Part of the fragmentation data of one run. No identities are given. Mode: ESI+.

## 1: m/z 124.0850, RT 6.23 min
113.960: I = 112
124.088: I = 999

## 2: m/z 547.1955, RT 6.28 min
233.077: I = 114
234.073: I = 72
235.000: I = 25
235.076: I = 29
311.129: I = 31
337.104: I = 999
338.104: I = 202
339.118: I = 45
365.125: I = 25
513.174: I = 26

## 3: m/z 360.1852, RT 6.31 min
106.034: I = 28
163.030: I = 177
163.075: I = 999
164.077: I = 251
187.074: I = 97
285.072: I = 50
301.115: I = 65
339.223: I = 47
340.026: I = 71
341.336: I = 53

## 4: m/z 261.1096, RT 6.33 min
100.135: I = 106
261.112: I = 999

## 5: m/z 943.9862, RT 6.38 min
169.083: I = 999
183.103: I = 529
217.081: I = 543
256.842: I = 543
262.170: I = 734
280.975: I = 558
338.084: I = 602
420.956: I = 690
543.345: I = 749
940.606: I = 617

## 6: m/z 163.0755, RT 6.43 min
105.032: I = 381
163.077: I = 999

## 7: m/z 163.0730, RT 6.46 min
105.029: I = 534
163.074: I = 999

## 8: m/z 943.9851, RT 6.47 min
186.096: I = 142
219.099: I = 176
227.144: I = 154
297.178: I = 156
315.118: I = 165
337.992: I = 154
417.096: I = 140
438.972: I = 126
729.360: I = 114
943.994: I = 999

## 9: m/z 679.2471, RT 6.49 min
337.041: I = 31
337.101: I = 437
338.109: I = 96
365.133: I = 999
366.138: I = 236
367.142: I = 50

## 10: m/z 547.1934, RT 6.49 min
233.039: I = 121
233.078: I = 207
336.953: I = 32
336.996: I = 65
337.015: I = 97
337.047: I = 180
337.099: I = 999
338.104: I = 226
365.122: I = 36
511.162: I = 41

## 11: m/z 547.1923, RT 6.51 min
233.077: I = 245
233.969: I = 66
234.066: I = 73
234.092: I = 74
261.114: I = 51
330.861: I = 73
337.109: I = 999
338.097: I = 257
338.130: I = 87
339.085: I = 70

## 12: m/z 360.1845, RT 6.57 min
163.077: I = 999
164.080: I = 546
164.797: I = 75
226.943: I = 116
232.995: I = 88
299.259: I = 57
300.989: I = 147
357.230: I = 54

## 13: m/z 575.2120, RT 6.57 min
233.086: I = 142
261.069: I = 76
261.107: I = 367
262.110: I = 172
337.104: I = 629
338.102: I = 177
365.019: I = 74
365.084: I = 77
365.140: I = 999
366.136: I = 283

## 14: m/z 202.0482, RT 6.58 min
80.953: I = 81
95.004: I = 67
202.049: I = 999

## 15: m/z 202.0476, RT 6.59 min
95.049: I = 77
126.056: I = 54
160.967: I = 14
202.049: I = 999

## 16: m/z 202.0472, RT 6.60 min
113.898: I = 49
162.010: I = 97
202.049: I = 999

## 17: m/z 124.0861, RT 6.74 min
97.021: I = 100
124.087: I = 999

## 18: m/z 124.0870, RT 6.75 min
107.066: I = 142
124.089: I = 999

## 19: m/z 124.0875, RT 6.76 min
85.788: I = 22
124.088: I = 999

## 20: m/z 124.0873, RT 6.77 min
123.055: I = 158
124.011: I = 100
124.038: I = 135
124.052: I = 102
124.085: I = 999

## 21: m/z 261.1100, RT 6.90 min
219.050: I = 39
261.109: I = 999

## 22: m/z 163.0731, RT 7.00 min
105.030: I = 159
163.073: I = 999

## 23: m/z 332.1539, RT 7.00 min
106.033: I = 50
148.989: I = 56
149.016: I = 151
149.059: I = 999
150.043: I = 107
150.059: I = 142
151.094: I = 115
217.046: I = 77
315.107: I = 143
326.914: I = 69

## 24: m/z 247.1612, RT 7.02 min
124.084: I = 999
149.089: I = 141

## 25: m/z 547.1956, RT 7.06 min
233.028: I = 27
233.063: I = 135
235.087: I = 27
238.950: I = 37
337.008: I = 36
337.106: I = 999
338.049: I = 54
338.106: I = 307
339.119: I = 53
340.113: I = 31

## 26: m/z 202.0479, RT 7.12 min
171.967: I = 74
179.952: I = 42
184.977: I = 93
202.048: I = 999

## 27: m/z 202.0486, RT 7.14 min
143.024: I = 74
161.913: I = 65
183.129: I = 196
202.047: I = 999

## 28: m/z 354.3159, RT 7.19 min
147.082: I = 151
233.083: I = 225
295.139: I = 148
313.278: I = 289
331.226: I = 138
331.249: I = 129
331.301: I = 999
332.277: I = 125
332.313: I = 177
350.322: I = 116

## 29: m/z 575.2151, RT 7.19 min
233.078: I = 46
261.109: I = 189
337.100: I = 478
338.124: I = 52
365.066: I = 133
365.133: I = 999
366.095: I = 82
366.146: I = 163
367.112: I = 54
389.144: I = 65

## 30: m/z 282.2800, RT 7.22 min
93.070: I = 744
97.078: I = 650
97.099: I = 669
129.091: I = 773
149.123: I = 716
226.215: I = 632
247.231: I = 914
265.250: I = 999
265.278: I = 641
280.278: I = 725

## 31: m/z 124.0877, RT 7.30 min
123.061: I = 55
123.084: I = 97
124.054: I = 58
124.087: I = 999

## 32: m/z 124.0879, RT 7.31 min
106.072: I = 58
124.087: I = 999

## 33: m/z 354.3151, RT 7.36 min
117.062: I = 285
126.053: I = 185
233.059: I = 228
257.231: I = 252
328.898: I = 262
331.298: I = 999
332.262: I = 333
332.302: I = 385
333.299: I = 233
354.320: I = 880

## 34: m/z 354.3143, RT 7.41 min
99.068: I = 204
108.041: I = 234
117.073: I = 298
124.124: I = 340
246.240: I = 230
312.294: I = 213
331.290: I = 999
332.295: I = 710
352.222: I = 217
354.317: I = 957

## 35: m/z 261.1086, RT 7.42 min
128.113: I = 719
199.176: I = 999
203.124: I = 739

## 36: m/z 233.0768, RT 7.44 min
179.165: I = 22
233.079: I = 999

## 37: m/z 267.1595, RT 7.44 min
205.019: I = 278
233.078: I = 104
248.215: I = 283
261.006: I = 219
267.161: I = 999

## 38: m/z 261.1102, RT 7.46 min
116.848: I = 85
261.110: I = 999

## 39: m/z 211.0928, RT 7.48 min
105.027: I = 312
106.037: I = 471
110.113: I = 394
149.057: I = 999
150.068: I = 221

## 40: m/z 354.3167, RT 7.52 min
131.086: I = 157
159.109: I = 237
222.032: I = 139
236.048: I = 195
313.273: I = 136
313.300: I = 174
320.138: I = 139
331.309: I = 425
332.291: I = 292
354.315: I = 999

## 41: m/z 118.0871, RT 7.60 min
117.091: I = 55
117.956: I = 305
118.082: I = 999

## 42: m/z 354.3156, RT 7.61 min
79.005: I = 278
117.064: I = 244
133.082: I = 266
295.230: I = 283
310.307: I = 266
313.300: I = 616
314.284: I = 244
331.279: I = 744
349.297: I = 344
354.313: I = 999

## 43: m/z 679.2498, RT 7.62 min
337.105: I = 517
338.105: I = 105
339.117: I = 23
365.133: I = 999
366.140: I = 245
367.134: I = 41

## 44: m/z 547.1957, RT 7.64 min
191.059: I = 103
203.065: I = 74
233.037: I = 68
233.080: I = 171
274.830: I = 72
337.031: I = 82
337.106: I = 999
338.099: I = 140
365.130: I = 89
530.303: I = 92

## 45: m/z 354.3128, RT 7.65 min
127.099: I = 253
165.088: I = 131
235.100: I = 185
303.260: I = 131
313.292: I = 228
331.304: I = 999
332.298: I = 172
333.300: I = 157
335.282: I = 182
354.318: I = 463

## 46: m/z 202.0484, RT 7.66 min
134.011: I = 85
202.045: I = 999

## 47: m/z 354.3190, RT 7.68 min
82.946: I = 489
222.031: I = 395
222.056: I = 316
313.299: I = 604
331.235: I = 431
331.260: I = 230
331.309: I = 999
332.279: I = 345
332.304: I = 589
350.282: I = 259

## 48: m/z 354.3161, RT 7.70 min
114.076: I = 193
167.126: I = 329
184.083: I = 240
222.049: I = 203
313.288: I = 403
314.283: I = 183
331.285: I = 867
332.311: I = 264
349.307: I = 281
354.318: I = 999

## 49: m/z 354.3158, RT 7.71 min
111.069: I = 119
245.086: I = 106
269.156: I = 127
313.289: I = 261
331.200: I = 106
331.301: I = 999
332.131: I = 111
332.291: I = 135
333.302: I = 142
354.316: I = 569

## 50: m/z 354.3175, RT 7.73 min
124.093: I = 197
147.091: I = 178
184.139: I = 126
269.031: I = 158
308.153: I = 158
313.286: I = 170
314.249: I = 131
331.272: I = 289
331.307: I = 846
354.314: I = 999

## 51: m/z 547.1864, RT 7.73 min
233.016: I = 44
233.075: I = 144
234.069: I = 30
272.982: I = 24
337.022: I = 32
337.106: I = 999
338.041: I = 30
338.092: I = 210
339.123: I = 33
467.333: I = 37

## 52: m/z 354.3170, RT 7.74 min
93.033: I = 177
99.049: I = 235
117.071: I = 156
265.144: I = 156
297.135: I = 151
313.284: I = 281
331.306: I = 999
332.296: I = 174
349.318: I = 269
354.312: I = 715

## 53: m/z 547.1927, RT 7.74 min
227.021: I = 51
231.095: I = 34
233.081: I = 127
234.081: I = 39
337.042: I = 85
337.099: I = 999
337.893: I = 51
338.099: I = 176
339.115: I = 42
407.067: I = 42

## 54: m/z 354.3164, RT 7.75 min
165.102: I = 122
231.136: I = 137
271.253: I = 154
313.223: I = 148
313.276: I = 133
331.254: I = 137
331.293: I = 238
331.322: I = 152
332.305: I = 129
354.315: I = 999

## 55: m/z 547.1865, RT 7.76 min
214.077: I = 54
233.076: I = 141
306.895: I = 51
325.203: I = 39
337.023: I = 91
337.102: I = 999
338.026: I = 52
338.095: I = 283
338.147: I = 57
355.120: I = 51

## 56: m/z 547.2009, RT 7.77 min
233.010: I = 61
233.076: I = 90
234.039: I = 41
253.250: I = 49
337.034: I = 115
337.061: I = 168
337.102: I = 999
338.104: I = 266
339.113: I = 53
361.222: I = 56

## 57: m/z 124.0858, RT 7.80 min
124.086: I = 999

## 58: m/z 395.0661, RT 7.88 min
90.055: I = 70
337.016: I = 28
337.105: I = 999
338.123: I = 100
339.105: I = 41
349.280: I = 68
372.177: I = 107
393.277: I = 79

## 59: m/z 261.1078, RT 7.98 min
179.112: I = 41
242.846: I = 36
261.109: I = 999

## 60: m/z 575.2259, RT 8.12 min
215.007: I = 127
218.085: I = 137
233.091: I = 145
261.114: I = 722
262.100: I = 127
337.107: I = 807
338.114: I = 187
365.094: I = 439
365.134: I = 999
366.147: I = 451

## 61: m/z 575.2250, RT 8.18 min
233.076: I = 127
261.108: I = 708
337.108: I = 999
338.098: I = 203
365.044: I = 141
365.097: I = 227
365.136: I = 987
366.126: I = 194
366.147: I = 207
367.134: I = 127

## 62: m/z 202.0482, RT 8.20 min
174.035: I = 69
185.070: I = 92
187.091: I = 50
202.047: I = 999

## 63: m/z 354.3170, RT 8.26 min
97.103: I = 163
99.065: I = 224
113.076: I = 198
230.132: I = 234
313.296: I = 208
331.255: I = 214
331.309: I = 623
332.299: I = 285
349.327: I = 343
354.314: I = 999

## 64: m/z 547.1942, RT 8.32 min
105.034: I = 53
233.073: I = 213
293.037: I = 49
307.154: I = 53
337.023: I = 50
337.105: I = 999
338.100: I = 200
339.086: I = 38
339.132: I = 45
544.013: I = 63

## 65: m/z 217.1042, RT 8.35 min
80.951: I = 126
194.957: I = 195
201.111: I = 130
217.102: I = 999

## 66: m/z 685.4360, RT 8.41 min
101.095: I = 84
115.076: I = 75
117.093: I = 173
157.126: I = 58
175.124: I = 183
233.173: I = 127
291.216: I = 107
309.222: I = 47
337.106: I = 96
685.435: I = 999

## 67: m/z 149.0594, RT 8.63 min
95.049: I = 54
149.061: I = 999

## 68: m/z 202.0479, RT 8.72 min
77.920: I = 65
100.075: I = 113
202.050: I = 999

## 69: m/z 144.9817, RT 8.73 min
121.967: I = 999
131.957: I = 222

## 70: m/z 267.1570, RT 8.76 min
249.123: I = 999

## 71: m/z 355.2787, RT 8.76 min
167.146: I = 146
198.097: I = 103
295.115: I = 120
353.190: I = 43
353.217: I = 92
355.282: I = 999

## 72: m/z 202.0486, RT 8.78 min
174.060: I = 94
178.148: I = 27
202.047: I = 999

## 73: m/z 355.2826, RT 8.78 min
217.125: I = 817
353.209: I = 999

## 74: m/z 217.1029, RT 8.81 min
216.099: I = 237
217.100: I = 999

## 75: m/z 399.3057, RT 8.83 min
184.883: I = 62
261.107: I = 79
269.236: I = 90
337.038: I = 87
337.099: I = 69
341.975: I = 92
397.097: I = 75
397.328: I = 92
397.382: I = 117
399.303: I = 999

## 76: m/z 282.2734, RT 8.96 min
125.100: I = 158
175.138: I = 196
213.195: I = 163
240.266: I = 149
245.215: I = 108
245.231: I = 133
247.148: I = 169
265.170: I = 97
265.258: I = 111
282.276: I = 999

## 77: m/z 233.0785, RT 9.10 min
188.079: I = 999

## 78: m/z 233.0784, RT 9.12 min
232.962: I = 54
233.058: I = 999
233.076: I = 736
233.161: I = 103

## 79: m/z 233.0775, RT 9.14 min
105.057: I = 99
233.076: I = 999

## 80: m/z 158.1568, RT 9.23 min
102.093: I = 247
123.097: I = 239
158.153: I = 999

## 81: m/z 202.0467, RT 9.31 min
182.056: I = 87
202.048: I = 999

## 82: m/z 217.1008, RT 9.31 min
96.047: I = 687
159.105: I = 999

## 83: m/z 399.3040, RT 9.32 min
231.160: I = 123
233.074: I = 123
243.083: I = 51
256.140: I = 92
285.040: I = 92
327.110: I = 105
337.101: I = 317
381.305: I = 56
397.353: I = 95
399.304: I = 999

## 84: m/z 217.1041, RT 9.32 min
179.242: I = 45
217.104: I = 999

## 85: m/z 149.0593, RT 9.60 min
148.045: I = 46
148.092: I = 134
149.061: I = 999

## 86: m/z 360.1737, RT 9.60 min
105.029: I = 144
143.161: I = 136
163.075: I = 999
164.064: I = 105
181.050: I = 113
241.000: I = 124
249.069: I = 120
343.128: I = 138

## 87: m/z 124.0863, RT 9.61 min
124.061: I = 118
124.087: I = 999
124.126: I = 15
124.282: I = 11
124.507: I = 17

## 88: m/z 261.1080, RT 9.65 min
226.186: I = 146
258.506: I = 70
261.110: I = 999

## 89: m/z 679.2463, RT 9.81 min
283.261: I = 24
337.011: I = 34
337.104: I = 377
338.106: I = 41
338.151: I = 30
365.034: I = 36
365.135: I = 999
366.143: I = 175
367.126: I = 36
676.632: I = 21

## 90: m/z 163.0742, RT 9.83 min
105.036: I = 396
163.072: I = 999

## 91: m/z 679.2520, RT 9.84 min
337.002: I = 20
337.106: I = 539
338.108: I = 106
339.112: I = 21
365.037: I = 23
365.065: I = 38
365.135: I = 999
366.139: I = 223
367.146: I = 48

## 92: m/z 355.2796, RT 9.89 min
181.154: I = 96
279.192: I = 133
338.242: I = 170
355.283: I = 999

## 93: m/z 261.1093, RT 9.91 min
119.015: I = 86
164.105: I = 104
261.109: I = 999

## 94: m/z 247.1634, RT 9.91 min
124.086: I = 999
125.085: I = 202
191.057: I = 138
202.065: I = 94
205.077: I = 258
206.142: I = 310
247.166: I = 961

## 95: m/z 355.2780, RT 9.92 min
184.886: I = 52
222.060: I = 142
239.010: I = 101
284.958: I = 82
286.170: I = 23
355.282: I = 999

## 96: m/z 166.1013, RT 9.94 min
124.087: I = 415
125.084: I = 101
148.036: I = 123
148.085: I = 478
166.098: I = 999

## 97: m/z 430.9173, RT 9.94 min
158.957: I = 240
226.876: I = 111
226.950: I = 999
227.004: I = 51
256.258: I = 172
294.876: I = 108
294.939: I = 273
365.101: I = 142
403.177: I = 169
429.331: I = 115

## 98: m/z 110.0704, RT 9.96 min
87.001: I = 46
90.945: I = 110
91.001: I = 122
97.011: I = 292
97.953: I = 117
99.013: I = 288
108.082: I = 105
110.072: I = 999

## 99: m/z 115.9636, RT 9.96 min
88.902: I = 74
110.959: I = 102
115.963: I = 999

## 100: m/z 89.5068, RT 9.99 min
78.000: I = 57
81.938: I = 60
87.002: I = 999
88.006: I = 236

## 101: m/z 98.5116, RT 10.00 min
77.999: I = 767
87.006: I = 999
88.007: I = 529
90.934: I = 279
96.015: I = 546

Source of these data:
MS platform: maXis
Sample: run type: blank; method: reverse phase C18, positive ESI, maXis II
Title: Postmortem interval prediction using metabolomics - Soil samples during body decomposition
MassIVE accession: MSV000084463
